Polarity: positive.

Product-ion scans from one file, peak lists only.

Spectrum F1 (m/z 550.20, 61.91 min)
550.200 999
